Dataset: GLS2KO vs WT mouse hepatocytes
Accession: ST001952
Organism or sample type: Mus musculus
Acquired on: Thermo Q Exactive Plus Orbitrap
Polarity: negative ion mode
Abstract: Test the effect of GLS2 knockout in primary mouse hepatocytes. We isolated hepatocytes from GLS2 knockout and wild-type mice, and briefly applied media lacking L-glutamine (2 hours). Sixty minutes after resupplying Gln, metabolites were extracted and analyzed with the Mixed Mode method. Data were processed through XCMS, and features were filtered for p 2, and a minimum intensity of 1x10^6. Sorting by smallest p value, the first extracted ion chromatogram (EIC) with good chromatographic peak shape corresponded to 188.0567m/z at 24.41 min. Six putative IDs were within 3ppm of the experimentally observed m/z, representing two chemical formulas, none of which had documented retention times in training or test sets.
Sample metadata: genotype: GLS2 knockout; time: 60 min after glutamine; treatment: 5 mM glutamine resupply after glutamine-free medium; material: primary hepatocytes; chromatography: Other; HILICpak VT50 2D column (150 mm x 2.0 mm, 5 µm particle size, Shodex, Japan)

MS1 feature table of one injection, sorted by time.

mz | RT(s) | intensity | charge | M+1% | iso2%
126.2139 | 1787 | 4.2e4 | - | - | -
126.9247 | 1787 | 4.0e4 | - | - | -
89.0246 | 1789 | 8.5e4 | - | - | -
127.0512 | 1790 | 2.6e5 | - | - | -
126.9251 | 1790 | 6.4e4 | - | - | -
126.7589 | 1792 | 2.1e5 | - | - | -
126.8852 | 1792 | 5.9e4 | - | - | -
116.0356 | 1792 | 4.8e4 | - | - | -
362.7154 | 1792 | 2.7e5 | - | - | -
91.0039 | 1792 | 2.5e5 | - | - | -
72.9933 | 1792 | 7.4e4 | - | - | -
85.0046 | 1792 | 6.1e4 | - | - | -
126.9260 | 1792 | 4.9e4 | - | - | -
126.2141 | 1792 | 4.5e4 | - | - | -
126.8852 | 1793 | 5.9e4 | - | - | -
85.0045 | 1796 | 6.1e4 | - | - | -
126.8854 | 1796 | 4.7e4 | - | - | -
127.0513 | 1798 | 2.6e5 | - | - | -
72.9933 | 1798 | 7.4e4 | - | - | -
75.0752 | 1798 | 4.2e4 | - | - | -
91.0039 | 1801 | 2.7e5 | - | - | -
126.9519 | 1802 | 4.2e4 | - | - | -
102.9571 | 1804 | 5.3e4 | - | - | -
126.8588 | 1805 | 4.0e4 | - | - | -
83.0253 | 1806 | 1.4e5 | - | - | -
76.0123 | 1806 | 1.1e5 | - | - | -
119.0353 | 1806 | 9.0e4 | - | - | -
72.9933 | 1806 | 7.0e4 | - | - | -
126.0312 | 1806 | 5.3e4 | - | - | -
91.0039 | 1811 | 2.4e5 | - | - | -
126.7601 | 1811 | 6.8e4 | - | - | -
72.9933 | 1813 | 6.7e4 | - | - | -
127.0523 | 1814 | 8.6e4 | - | - | -
115.0039 | 1816 | 8.2e4 | - | - | -
126.7590 | 1818 | 2.2e5 | - | - | -
127.0511 | 1818 | 1.9e5 | - | - | -
74.9424 | 1818 | 4.0e4 | - | - | -
126.9248 | 1819 | 5.6e4 | - | - | -
115.0039 | 1820 | 7.9e4 | - | - | -
126.8852 | 1820 | 5.3e4 | - | - | -
